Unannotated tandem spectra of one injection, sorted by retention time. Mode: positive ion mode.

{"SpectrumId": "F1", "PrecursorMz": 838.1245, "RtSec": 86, "mz": [144.0813,145.0857,215.1424,216.1285,217.0974,218.0995,239.0884,355.0707,539.9829,621.8872,622.0291,622.9289,622.9832,623.0364,624.0314], "rel": [223,30,52,35,318,90,24,23,22,47,1000,24,35,177,25]}

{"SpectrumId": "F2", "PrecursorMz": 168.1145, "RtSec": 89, "mz": [96.0406,98.0962,110.0700,111.0565,112.0530,113.0637,121.0336,124.0552,126.0693,136.0681,138.0673,139.0721,140.0685,149.0268,152.0857,153.0923,154.0947,168.1168], "rel": [32,215,51,40,41,43,36,52,59,46,1000,153,42,50,69,667,57,293]}

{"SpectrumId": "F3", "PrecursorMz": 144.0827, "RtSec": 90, "mz": [98.0948,103.0562,104.0391,104.0575,115.0559,116.0608,117.0692,118.0654,127.0296,127.0491,128.0541,129.0510,134.0599,142.0641,144.0805], "rel": [31,136,49,40,437,87,159,77,29,73,118,63,29,151,1000]}

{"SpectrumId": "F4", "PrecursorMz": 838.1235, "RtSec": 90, "mz": [144.0812,145.0865,171.0921,215.1346,217.0981,218.1032,477.9919,539.9650,540.0212,621.8150,622.0308,622.9066,623.0317,624.0433], "rel": [309,41,21,33,386,91,23,21,23,20,1000,21,139,22]}

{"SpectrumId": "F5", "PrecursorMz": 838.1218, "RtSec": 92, "mz": [144.0832,145.0872,217.0983,218.1025,621.9279,622.0294,623.0276,624.0328], "rel": [276,29,358,36,79,1000,134,32]}

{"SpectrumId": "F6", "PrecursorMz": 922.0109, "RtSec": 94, "mz": [144.0835,185.1223,217.0981,239.0788,255.0614,425.0734,426.1757,474.1201,475.1011,580.5783,594.1849,789.9813,922.0070], "rel": [92,41,120,56,40,41,38,37,50,44,38,93,1000]}

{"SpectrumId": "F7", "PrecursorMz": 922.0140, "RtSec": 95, "mz": [144.0751,212.0996,217.1063,224.0265,239.0728,265.1010,304.1742,306.1312,349.1722,351.1112,590.1868,744.1810,790.0005,826.2388,922.0214], "rel": [31,33,47,33,57,48,37,39,34,33,45,31,63,33,1000]}

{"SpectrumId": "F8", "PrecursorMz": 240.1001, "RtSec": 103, "mz": [105.0422,127.0867,148.1068,149.0125,156.0703,156.0893,165.0659,167.0816,193.0532,193.0891,194.0983,195.1055,196.1119,198.0845,222.0967,223.0775,238.0956,240.1020], "rel": [35,39,38,38,43,34,36,50,28,44,225,55,33,30,68,29,56,1000]}

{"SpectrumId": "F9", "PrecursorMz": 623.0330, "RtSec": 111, "mz": [125.9936,289.9424,290.9300,291.9404,331.9527,351.9624,353.9487,393.9708,413.9749,415.9697,455.9885,457.9809,475.9906,477.9893,540.0052,541.0067,558.0176,623.0319], "rel": [44,73,56,49,133,66,48,248,149,135,160,74,194,401,1000,95,326,954]}

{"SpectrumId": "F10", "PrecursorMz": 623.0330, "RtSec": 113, "mz": [289.9427,331.9537,351.9606,353.9532,373.9660,393.9701,413.9764,415.9712,455.9855,457.9826,475.9956,477.9868,478.9894,540.0066,541.0092,558.0150,559.0207,623.0316], "rel": [60,107,84,47,51,200,127,143,204,62,214,376,49,1000,115,254,53,922]}

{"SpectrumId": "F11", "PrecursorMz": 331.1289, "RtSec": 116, "mz": [168.0714,169.0335,169.0759,170.0836,171.0914,179.0762,185.1283,197.1334,199.0951,215.1100,216.0996,217.1308,241.0960,242.0975,243.1331,253.0910,272.1024,331.1270], "rel": [63,91,1000,108,93,47,51,52,53,71,72,54,209,76,57,69,55,560]}

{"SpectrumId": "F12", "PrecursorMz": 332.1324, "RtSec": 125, "mz": [137.0580,144.1056,150.0664,167.0852,168.0629,169.0780,170.0794,190.1151,209.0672,241.0960,242.1004,245.1265,253.0981,260.9897,270.1428,271.1006,301.1286,332.1288], "rel": [27,53,26,21,23,1000,156,22,21,191,26,23,24,27,25,51,21,165]}

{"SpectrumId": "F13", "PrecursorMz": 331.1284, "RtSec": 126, "mz": [109.1032,144.1069,168.0709,169.0771,170.0839,211.0851,212.0986,228.1115,241.0344,241.0994,242.1009,243.1032,244.1229,251.1843,267.0715,271.1044,329.1742,331.1272], "rel": [26,24,36,1000,110,28,25,35,25,224,55,25,28,33,27,29,27,646]}

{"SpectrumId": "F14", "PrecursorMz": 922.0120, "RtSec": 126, "mz": [250.0776,260.1971,335.0530,354.9778,360.1468,443.1699,922.0179], "rel": [30,34,30,26,49,27,1000]}

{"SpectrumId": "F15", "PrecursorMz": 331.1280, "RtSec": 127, "mz": [144.1025,168.0714,169.0779,170.0793,241.0974,242.0975,271.1034,313.1067,331.1270], "rel": [23,42,1000,132,173,35,28,21,443]}

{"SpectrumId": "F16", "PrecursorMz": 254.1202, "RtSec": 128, "mz": [141.0600,150.0637,152.0650,167.0876,170.0995,180.0885,180.1068,193.0949,194.0976,207.1492,208.1123,209.1213,210.1179,211.1035,225.1230,227.1047,236.1070,254.1171], "rel": [16,14,13,14,35,13,18,24,43,20,123,201,32,15,15,15,34,1000]}

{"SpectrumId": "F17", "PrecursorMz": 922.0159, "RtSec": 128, "mz": [268.0934,471.1764,501.5023,542.0703,580.1417,643.9888,922.0232], "rel": [30,26,28,38,27,25,1000]}

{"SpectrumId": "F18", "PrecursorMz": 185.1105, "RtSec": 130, "mz": [100.0745,106.0701,109.0578,117.0491,118.0672,123.0615,126.0723,130.0723,141.0366,141.0678,144.0894,149.0178,156.0752,157.0777,158.0623,158.0876,185.1080], "rel": [32,26,24,24,120,47,23,66,24,30,23,25,41,196,26,49,1000]}

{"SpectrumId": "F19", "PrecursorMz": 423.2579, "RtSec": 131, "mz": [102.0595,129.1035,130.0876,145.0976,147.1136,173.0883,183.1525,186.1259,195.0758,213.0887,231.1001,238.1212,257.1558,260.1996,284.1269,285.1930,302.1333,356.2287], "rel": [162,1000,182,373,488,138,145,744,308,663,148,183,224,280,152,331,140,452]}

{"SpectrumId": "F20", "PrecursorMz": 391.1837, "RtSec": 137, "mz": [130.0697,139.0433,140.0713,145.0225,151.0880,164.1513,182.0955,204.1082,242.0848,243.1322,244.1058,246.1131,288.1279,299.1347,300.1394,389.1496,389.1883,391.1837], "rel": [49,38,56,38,117,41,50,40,42,108,138,39,48,103,40,42,47,1000]}

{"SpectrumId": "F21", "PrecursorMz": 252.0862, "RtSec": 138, "mz": [105.0748,110.0643,137.0658,142.0166,151.1193,153.0420,164.0666,177.0598,180.0730,190.0560,191.1107,193.1028,207.1163,208.0758,208.1170,209.1231,211.1122,234.1240], "rel": [385,459,517,287,344,331,351,294,419,331,341,419,402,604,1000,385,412,399]}

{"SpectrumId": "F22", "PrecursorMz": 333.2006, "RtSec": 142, "mz": [98.0999,144.1028,145.1090,149.0266,169.0790,170.0857,186.1498,187.1506,241.0649,241.1005,273.1114,291.1562,331.0918,331.1318], "rel": [69,1000,69,44,245,24,406,33,28,82,22,24,32,119]}

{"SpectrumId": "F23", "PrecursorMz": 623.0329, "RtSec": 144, "mz": [289.9442,290.9291,291.9311,331.9541,351.9615,353.9543,393.9693,413.9771,415.9719,455.9850,457.9853,475.9950,477.9888,478.9946,540.0058,541.0084,558.0190,623.0326], "rel": [56,52,43,117,93,57,202,162,139,202,74,250,409,47,1000,97,307,890]}

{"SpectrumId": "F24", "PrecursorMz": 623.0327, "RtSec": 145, "mz": [269.9421,289.9460,331.9525,333.9488,351.9625,373.9676,393.9702,413.9761,415.9731,455.9869,457.9804,475.9929,477.9891,478.9946,540.0059,541.0125,558.0186,623.0323], "rel": [48,80,150,49,122,63,284,137,162,206,57,265,467,64,1000,108,291,851]}

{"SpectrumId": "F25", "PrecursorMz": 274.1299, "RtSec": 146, "mz": [109.0410,112.0788,140.0662,182.1176,183.1248,188.0687,196.0757,198.0938,200.1304,203.0652,212.1089,228.0733,228.1049,230.1127,240.0894,256.0929,272.1425,272.1929], "rel": [95,87,99,1000,126,91,146,103,116,86,201,115,488,87,108,94,89,96]}

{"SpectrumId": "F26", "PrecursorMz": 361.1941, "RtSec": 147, "mz": [139.0744,144.1025,165.0654,169.0441,185.0927,186.1487,187.1534,195.0568,198.1184,209.0739,213.1246,243.1409,269.0753,272.1735,299.1366,315.0966,343.0935,359.1984], "rel": [51,1000,71,54,77,408,60,61,65,84,56,87,67,70,54,79,96,54]}

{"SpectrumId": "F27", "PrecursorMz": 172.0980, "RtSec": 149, "mz": [95.0454,97.0618,104.0420,114.0591,127.0585,128.0641,129.0638,130.0560,139.0546,142.0622,143.0709,146.0611,155.0639,157.0642,168.0241,168.0754,169.0947,170.0987], "rel": [32,40,48,35,40,335,34,40,37,58,44,42,105,34,32,44,41,1000]}

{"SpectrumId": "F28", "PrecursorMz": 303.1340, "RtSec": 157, "mz": [144.1049,167.0701,185.0715,188.0743,199.0873,211.0877,213.1001,214.0752,227.1188,239.0844,257.0987,271.1096,272.1182,283.1076,284.1099,288.1112,301.1497,303.1341], "rel": [907,193,450,199,324,895,289,199,566,488,201,221,533,1000,227,216,311,543]}

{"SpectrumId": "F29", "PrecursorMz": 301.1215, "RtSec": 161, "mz": [98.1009,118.0898,144.1045,167.0617,169.0802,171.0945,185.0717,211.0900,212.0932,222.0842,223.0911,236.0903,239.0824,240.0881,247.0856,265.0995,283.1074,284.1110], "rel": [135,178,636,157,184,122,586,1000,137,215,256,150,667,141,233,175,873,310]}

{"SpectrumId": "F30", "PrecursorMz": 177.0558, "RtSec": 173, "mz": [103.0594,104.0516,105.0420,105.0739,115.0622,117.0326,117.0625,118.0411,118.0666,130.0653,131.0699,132.0592,132.0809,134.0359,135.0936,137.0651,140.0509,146.0594], "rel": [93,61,74,231,119,204,248,54,104,1000,142,51,124,102,63,159,55,50]}

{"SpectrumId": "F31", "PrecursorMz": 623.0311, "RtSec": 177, "mz": [289.9455,291.9405,329.9572,331.9560,351.9634,352.9458,393.9678,413.9750,415.9688,455.9875,457.9811,475.9943,477.9892,478.9866,540.0070,541.0100,558.0162,623.0333], "rel": [62,51,70,146,107,69,212,129,130,201,65,279,400,51,1000,143,392,945]}

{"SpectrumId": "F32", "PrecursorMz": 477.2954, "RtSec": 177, "mz": [107.0494,116.0705,136.0788,150.0935,158.0852,159.1180,172.0804,183.0772,225.1144,237.1268,265.1218,366.2397,441.2604,441.2838,457.2611,459.2783,460.2830,477.2950], "rel": [103,131,130,111,115,88,141,108,110,126,254,117,92,150,99,254,94,1000]}

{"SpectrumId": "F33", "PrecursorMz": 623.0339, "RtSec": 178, "mz": [289.9427,291.9387,331.9532,351.9614,352.9483,353.9581,393.9698,413.9763,415.9730,455.9864,457.9888,475.9912,477.9897,540.0072,541.0080,558.0180,559.0188,623.0325], "rel": [86,56,146,121,58,59,269,156,150,189,82,216,434,1000,108,346,51,797]}

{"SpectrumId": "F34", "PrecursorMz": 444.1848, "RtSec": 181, "mz": [100.0430,107.0515,129.1053,136.0799,140.0710,141.0992,144.1015,156.0619,167.0899,171.0823,197.1309,199.1095,201.0894,270.1109,370.2417,371.2370,441.2733,442.2628], "rel": [61,1000,63,68,82,65,60,64,68,67,90,63,58,83,129,61,93,93]}

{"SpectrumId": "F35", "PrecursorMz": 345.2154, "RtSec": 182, "mz": [153.0736,156.0822,158.0658,172.1181,194.0987,213.0675,228.1032,233.0421,238.0924,267.1267,270.1824,288.2015,301.2227,327.0771,328.0754,343.1688,343.2030,345.2156], "rel": [89,68,80,62,51,55,50,107,51,56,73,97,182,353,55,129,101,1000]}

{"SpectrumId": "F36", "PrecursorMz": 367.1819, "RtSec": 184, "mz": [130.0901,132.0834,139.0856,145.0327,164.1073,165.0540,177.0514,178.0876,192.1013,207.1462,220.1420,279.1404,307.1276,309.1307,323.1270,349.1767,365.1014,365.1504], "rel": [141,353,102,105,273,113,367,1000,125,513,137,109,132,105,112,119,123,139]}

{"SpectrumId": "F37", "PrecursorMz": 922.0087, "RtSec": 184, "mz": [141.1094,182.0838,187.1073,207.1193,215.1196,215.1474,229.1597,257.1508,275.2112,301.0981,398.1840,399.1469,404.1786,411.1378,529.2328,539.2042,619.2663,922.0180], "rel": [63,68,58,56,62,69,62,57,58,59,70,56,50,69,50,57,50,1000]}

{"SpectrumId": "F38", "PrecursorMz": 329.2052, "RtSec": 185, "mz": [98.0989,128.0724,144.1029,145.0670,145.1076,152.0619,153.0655,158.0953,185.0708,186.1509,187.1516,198.0777,215.1040,229.0989,231.0893,233.0382,251.0488,266.1210], "rel": [85,42,1000,35,89,40,56,59,81,393,86,35,56,54,34,91,50,33]}

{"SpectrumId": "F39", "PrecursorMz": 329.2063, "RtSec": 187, "mz": [98.0999,128.0722,144.1041,145.1061,152.0682,153.0713,179.0330,186.0924,186.1495,187.1524,197.0443,213.0752,215.1143,228.1019,233.0361,251.0476,269.1202,327.0758], "rel": [90,59,1000,101,61,62,60,45,453,95,39,43,50,45,61,54,42,93]}

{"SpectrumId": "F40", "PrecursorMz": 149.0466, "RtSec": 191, "mz": [95.0436,103.0595,104.0607,115.0032,119.0667,133.0234], "rel": [568,634,345,919,1000,543]}

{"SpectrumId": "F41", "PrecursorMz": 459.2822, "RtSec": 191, "mz": [128.0736,178.0874,186.1438,187.0808,187.1502,197.1257,201.1229,212.1118,216.0960,241.0704,255.1052,259.1014,260.1152,281.1516,340.2647,441.2657,457.2667,459.2836], "rel": [128,127,115,140,113,142,116,110,116,102,119,125,105,103,198,146,1000,792]}

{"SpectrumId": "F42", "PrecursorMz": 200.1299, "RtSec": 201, "mz": [112.0251,112.0781,113.0308,113.0811,119.0500,140.0713,154.0595,155.0724,156.0762,157.0187,157.0491,158.0307,158.0774,172.0842,173.0807,184.1181,187.1338,198.0902], "rel": [146,1000,85,167,38,324,42,39,47,116,45,88,126,40,52,42,49,48]}

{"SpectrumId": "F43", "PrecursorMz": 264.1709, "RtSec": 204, "mz": [132.0827,142.1221,147.0930,148.0800,172.1162,175.0870,176.0892,185.0728,204.1117,205.1200,206.0855,207.0871,208.0986,219.0919,223.1214,235.0830,247.0832,248.0870], "rel": [117,147,110,115,107,1000,115,115,201,94,541,192,78,124,265,81,300,86]}

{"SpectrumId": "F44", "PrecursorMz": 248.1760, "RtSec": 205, "mz": [103.0590,105.0714,106.0790,120.0856,132.0855,133.0652,134.0676,144.0739,152.0615,153.0712,159.0940,169.0651,174.1275,175.0185,188.1189,189.1231,215.0266,233.0377], "rel": [70,402,46,88,55,179,51,49,157,102,599,49,54,187,1000,128,48,212]}

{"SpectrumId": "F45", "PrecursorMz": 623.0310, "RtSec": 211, "mz": [177.0536,287.9474,289.9435,291.9431,331.9533,351.9565,393.9712,413.9735,415.9724,455.9891,457.9838,475.9923,477.9892,478.9873,540.0064,541.0058,558.0162,623.0316], "rel": [49,46,90,50,130,86,205,118,129,189,61,193,360,46,1000,121,325,989]}

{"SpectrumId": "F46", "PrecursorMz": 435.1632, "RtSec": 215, "mz": [144.1016,167.0722,168.0737,169.0726,173.0577,175.0777,181.0503,182.0575,187.0700,189.0552,190.0705,191.1125,201.0542,205.0918,233.0798,234.0856,284.1046,322.0882], "rel": [61,483,96,56,83,71,1000,65,60,54,70,55,121,56,192,57,62,63]}

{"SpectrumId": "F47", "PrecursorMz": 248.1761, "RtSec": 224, "mz": [103.0539,105.0720,106.0740,118.0686,128.0490,132.0821,133.0254,133.0659,133.0928,134.0698,144.0704,159.0935,160.0958,188.1190,189.0978,189.1222,246.1302,248.1774], "rel": [40,640,60,21,29,46,25,324,23,56,37,582,84,1000,25,153,24,33]}

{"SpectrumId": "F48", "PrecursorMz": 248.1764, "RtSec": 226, "mz": [103.0574,105.0728,106.0753,132.0849,133.0660,134.0693,144.0688,145.0716,146.0537,159.0931,160.0958,188.1183,189.1234,246.1269], "rel": [85,616,77,42,284,68,56,22,22,679,78,1000,131,51]}

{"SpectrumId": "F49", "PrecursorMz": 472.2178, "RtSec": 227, "mz": [137.0723,141.0235,145.0315,149.0661,161.1270,165.0931,166.0971,175.1458,177.0559,178.0353,178.0605,187.1083,195.0681,199.1481,261.1472,325.2158,398.2362,455.2646], "rel": [27,31,89,35,28,470,95,25,1000,25,106,26,29,50,52,35,47,41]}

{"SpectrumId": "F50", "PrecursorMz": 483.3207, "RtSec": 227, "mz": [107.0857,159.1173,161.1366,177.0606,187.1507,189.1373,197.1272,199.1451,211.1434,215.1007,217.1177,225.1648,227.1441,261.1208,317.2196,408.2924,412.2814,483.3228], "rel": [91,130,101,113,120,78,101,100,100,81,88,94,118,81,89,124,100,1000]}

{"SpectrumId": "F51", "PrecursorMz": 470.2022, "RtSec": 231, "mz": [131.0842,141.0222,145.0338,152.0835,159.1192,165.0924,166.0992,177.0563,199.1506,201.1597,214.1601,227.1417,231.1426,241.1218,259.1303,277.1429,338.2513,413.2795], "rel": [53,159,85,117,91,1000,124,542,56,51,59,55,63,63,175,155,54,51]}

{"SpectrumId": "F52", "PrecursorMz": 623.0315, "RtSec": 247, "mz": [289.9401,329.9600,331.9495,333.9500,351.9588,373.9716,393.9683,413.9705,415.9762,455.9887,457.9816,475.9947,477.9897,494.0060,540.0059,541.0057,558.0168,623.0321], "rel": [66,48,102,46,78,44,194,109,140,155,69,227,389,50,1000,116,346,994]}

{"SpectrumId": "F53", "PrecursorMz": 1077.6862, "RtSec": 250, "mz": [158.0826,337.2509,339.2649,412.2841,413.2882,414.2979,415.3011,416.3018,430.2933,431.2982,432.3077,433.3130,448.3027,450.3195,451.3222,466.3157,467.3152], "rel": [28,24,40,130,37,1000,302,42,80,23,368,94,36,206,53,69,21]}

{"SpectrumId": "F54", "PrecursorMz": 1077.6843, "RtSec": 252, "mz": [337.2567,412.2740,413.2829,414.2974,415.2998,430.2950,431.2905,432.3118,433.3092,448.2963,450.3218,451.3232,464.2791,465.2819,466.2815,522.2891,579.3997,580.4040], "rel": [100,292,109,998,300,677,281,488,186,106,261,87,1000,223,125,88,128,89]}

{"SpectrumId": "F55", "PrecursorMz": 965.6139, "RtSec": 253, "mz": [335.2364,337.2513,338.2533,339.2675,355.2608,410.2652,412.2829,413.2863,428.2788,429.2830,430.2922,431.2965,432.3017,448.3029,464.2818,465.2857,466.2863,482.2934], "rel": [30,100,26,46,57,51,300,88,91,25,764,219,32,62,1000,318,92,41]}

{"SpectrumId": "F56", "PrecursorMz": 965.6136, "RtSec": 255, "mz": [335.2360,337.2510,339.2664,355.2630,410.2676,412.2833,413.2904,428.2777,430.2917,431.2971,446.2890,447.2942,448.3047,462.2659,464.2809,465.2841,466.2848,482.2904], "rel": [35,58,59,36,46,171,39,64,309,98,110,37,102,50,1000,280,72,40]}

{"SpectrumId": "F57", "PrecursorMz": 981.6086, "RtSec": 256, "mz": [319.2399,337.2507,338.2549,412.2810,428.2756,430.2949,446.2873,447.2941,448.3001,462.2650,463.2696,464.2729,480.2763,481.2786,482.2792,498.2876,499.2899,516.2982], "rel": [38,177,46,78,38,79,91,30,33,1000,300,115,346,111,40,192,56,72]}

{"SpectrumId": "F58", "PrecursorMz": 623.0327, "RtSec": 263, "mz": [289.9452,290.9302,311.9448,329.9622,331.9513,333.9492,351.9597,393.9689,413.9713,415.9709,455.9829,457.9834,475.9936,477.9897,540.0065,541.0126,558.0154,623.0311], "rel": [70,57,47,45,100,43,98,265,97,138,181,52,230,350,1000,110,306,975]}

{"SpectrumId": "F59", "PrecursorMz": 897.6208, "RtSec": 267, "mz": [158.0829,238.1442,264.1581,319.2399,321.2567,337.2521,338.2555,339.2673,412.2828,413.2870,414.2977,415.3030,428.2773,430.2943,431.2972,432.3073,433.3122,448.3039], "rel": [93,96,48,79,51,208,53,158,1000,312,643,140,67,488,146,313,67,132]}

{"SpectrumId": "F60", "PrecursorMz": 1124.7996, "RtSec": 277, "mz": [339.2665,414.2976,415.3023,416.3036,432.3082,433.3133,434.3151,450.3190,451.3215,452.3261,899.6365,900.6398,901.6434], "rel": [21,1000,288,51,623,198,38,420,120,20,489,294,97]}

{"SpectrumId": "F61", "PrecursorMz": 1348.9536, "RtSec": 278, "mz": [414.2982,415.3007,416.3044,432.3087,433.3112,434.3153,450.3192,451.3232,899.6348,900.6383,901.6412,902.6440], "rel": [645,180,30,556,155,27,420,124,1000,590,183,39]}

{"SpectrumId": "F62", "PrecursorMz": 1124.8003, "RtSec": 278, "mz": [414.2979,415.3021,416.3072,432.3082,433.3108,434.3136,450.3190,451.3230,899.6355,900.6386,901.6407,902.6485], "rel": [1000,296,47,637,192,32,415,125,502,285,94,28]}

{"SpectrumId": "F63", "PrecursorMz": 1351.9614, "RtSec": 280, "mz": [339.2675,414.2977,415.3015,416.3056,432.3086,433.3113,434.3154,450.3188,451.3228,899.6353,900.6384,901.6402,902.6460], "rel": [20,1000,318,58,583,187,35,361,119,537,373,125,28]}

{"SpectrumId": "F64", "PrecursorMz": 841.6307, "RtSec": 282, "mz": [149.1324,158.0823,175.1501,201.1605,215.1826,238.1449,321.2550,337.2484,339.2685,340.2712,356.2939,395.2480,412.2812,414.2978,415.3017,416.3099,432.3126,433.3141], "rel": [33,49,52,68,49,47,87,29,181,41,107,28,38,1000,289,36,110,33]}

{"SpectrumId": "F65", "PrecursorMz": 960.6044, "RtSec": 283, "mz": [158.0836,281.2241,299.2365,300.2401,317.2466,321.2589,335.2588,339.2681,340.2719,412.2823,414.2978,415.3021,416.3054,430.2943,431.2993,432.3088,450.3173,472.3387], "rel": [38,30,417,104,149,52,68,120,30,40,1000,300,46,110,32,126,39,49]}

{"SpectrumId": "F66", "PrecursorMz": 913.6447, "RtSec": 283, "mz": [337.2502,339.2652,355.2616,412.2830,413.2863,414.2978,415.3020,428.3152,430.2928,431.2970,432.3074,433.3110,448.3033,449.3070,450.3152,465.3297,466.3261,470.2851], "rel": [59,42,54,152,42,574,130,39,693,199,162,32,1000,286,113,129,45,95]}

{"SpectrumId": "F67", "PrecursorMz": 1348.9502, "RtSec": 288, "mz": [414.2979,415.3020,430.2940,432.3084,433.3123,448.3029,449.3065,450.3168,451.3219,895.6010,896.6053,897.6190,898.6235,899.6337,900.6370,901.6406,902.6452], "rel": [358,101,33,325,95,1000,320,286,78,34,24,290,184,671,382,116,25]}

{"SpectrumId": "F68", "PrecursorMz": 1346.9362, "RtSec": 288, "mz": [414.2984,415.3012,432.3083,433.3121,448.3033,449.3069,450.3173,451.3214,895.6046,897.6194,898.6236,899.6346,900.6370,901.6396], "rel": [290,78,257,68,1000,283,230,58,25,182,103,534,269,74]}

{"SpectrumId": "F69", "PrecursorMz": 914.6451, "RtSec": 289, "mz": [309.2560,337.2519,339.2658,355.2623,373.2725,412.2829,414.2975,415.3009,430.2930,431.2972,432.3083,433.3104,448.3031,449.3064,450.3152,451.3218,470.2860,471.2904], "rel": [44,31,42,77,54,56,651,161,145,46,172,39,1000,282,136,26,243,37]}

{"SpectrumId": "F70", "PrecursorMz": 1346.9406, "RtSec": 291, "mz": [414.2987,415.3030,416.3053,430.2951,431.2979,432.3101,433.3126,448.3040,449.3076,450.3200,451.3242,895.6090,897.6212,898.6245,899.6366,900.6401,901.6423,902.6445], "rel": [588,158,22,94,28,530,135,417,122,417,107,32,332,186,1000,491,133,28]}

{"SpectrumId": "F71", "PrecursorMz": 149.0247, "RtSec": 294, "mz": [111.0483,120.9982,121.0308,122.0334,141.9140,149.0249], "rel": [87,42,917,178,28,1000]}

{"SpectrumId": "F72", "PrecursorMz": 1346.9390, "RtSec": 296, "mz": [412.2823,413.2857,414.2984,415.3020,430.2939,431.2953,432.3095,433.3134,448.3040,449.3064,450.3188,451.3244,861.5983,897.6194,898.6257,899.6348,900.6378,901.6394], "rel": [753,218,817,214,256,77,755,205,857,260,583,135,127,369,197,1000,526,126]}

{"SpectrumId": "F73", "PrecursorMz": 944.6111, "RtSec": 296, "mz": [158.0809,175.1475,201.1661,252.1607,321.2566,339.2668,340.2703,355.2627,412.2830,414.2983,415.2989,416.3040,430.2951,432.3094,433.3100,448.3033,450.3206,458.3267], "rel": [30,40,31,29,48,120,36,30,75,1000,298,54,75,97,35,43,32,44]}

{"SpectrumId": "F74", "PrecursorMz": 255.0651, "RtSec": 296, "mz": [137.0933,147.0341,151.0426,152.9949,153.0204,153.0668,160.1194,167.0755,168.0830,171.0351,185.0771,199.0683,201.0767,209.0578,213.0702,214.0534,214.0875,255.0626], "rel": [20,21,20,20,149,46,25,19,23,35,63,19,19,31,27,23,25,1000]}

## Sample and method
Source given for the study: animalia
MS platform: maXis
Preparation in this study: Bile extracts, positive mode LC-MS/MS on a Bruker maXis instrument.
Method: positive mode LC-MS/MS, maXis
Material: bile
Dataset: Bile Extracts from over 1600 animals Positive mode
